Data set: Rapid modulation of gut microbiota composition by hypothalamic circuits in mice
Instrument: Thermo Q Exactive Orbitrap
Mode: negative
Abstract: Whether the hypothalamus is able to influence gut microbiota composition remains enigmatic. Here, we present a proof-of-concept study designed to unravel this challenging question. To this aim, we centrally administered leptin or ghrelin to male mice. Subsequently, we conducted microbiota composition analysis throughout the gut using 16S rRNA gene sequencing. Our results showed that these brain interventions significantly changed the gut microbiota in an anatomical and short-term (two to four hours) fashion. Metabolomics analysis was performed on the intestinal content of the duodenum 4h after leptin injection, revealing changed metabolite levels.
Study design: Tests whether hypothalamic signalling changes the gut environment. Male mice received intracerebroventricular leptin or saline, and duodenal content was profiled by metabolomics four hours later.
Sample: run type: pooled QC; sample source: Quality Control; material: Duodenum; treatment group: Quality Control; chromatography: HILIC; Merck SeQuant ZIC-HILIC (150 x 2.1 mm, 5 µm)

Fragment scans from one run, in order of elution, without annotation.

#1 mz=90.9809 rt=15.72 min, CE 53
52.2710 (71),
68.1250 (85),
86.7310 (100),
87.9959 (82)

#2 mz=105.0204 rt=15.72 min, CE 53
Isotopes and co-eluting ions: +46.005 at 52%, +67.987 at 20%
50.3039 (9),
53.4210 (10),
59.0139 (100),
99.5345 (11)

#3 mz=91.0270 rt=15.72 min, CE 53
68.8919 (100),
68.9052 (83),
68.9181 (88),
70.1451 (76),
81.5902 (81),
82.5253 (77),
85.6814 (88)

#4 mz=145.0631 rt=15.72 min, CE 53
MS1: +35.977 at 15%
70.9421 (55),
81.8903 (48),
91.9934 (100),
116.8358 (52),
133.0815 (53)

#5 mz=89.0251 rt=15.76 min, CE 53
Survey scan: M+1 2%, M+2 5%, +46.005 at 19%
56.0397 (1),
57.9753 (2),
71.0140 (3),
87.0093 (2),
89.0250 (100)

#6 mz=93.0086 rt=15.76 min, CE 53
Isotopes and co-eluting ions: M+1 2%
61.3116 (73),
68.3182 (87),
74.7608 (100),
85.7715 (88)

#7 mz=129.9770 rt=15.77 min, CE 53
61.9883 (100),
88.0412 (16),
91.9930 (19),
96.9919 (9),
128.0464 (8)

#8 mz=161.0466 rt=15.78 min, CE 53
60.9237 (88),
74.8816 (90),
75.9085 (100)

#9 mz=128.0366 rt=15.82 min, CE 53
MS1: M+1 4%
54.0666 (5),
58.8806 (7),
73.2032 (7),
86.3715 (9),
90.1752 (7),
91.4790 (6),
112.6188 (7),
115.0582 (8),
126.5140 (8),
128.0368 (100)

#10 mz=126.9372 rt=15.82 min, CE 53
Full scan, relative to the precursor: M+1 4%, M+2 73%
71.5418 (13),
76.5629 (13),
82.9465 (100),
104.3354 (14),
109.0920 (15),
118.2061 (15),
118.6988 (13)

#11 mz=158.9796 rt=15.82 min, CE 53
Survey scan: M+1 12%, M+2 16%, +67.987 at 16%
57.9547 (19),
84.8993 (21),
91.9880 (25),
91.9930 (64),
102.9902 (100),
130.9848 (30)

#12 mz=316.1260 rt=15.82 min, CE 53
61.9884 (100),
91.9929 (41),
142.0100 (32),
199.1003 (30),
313.3643 (31)
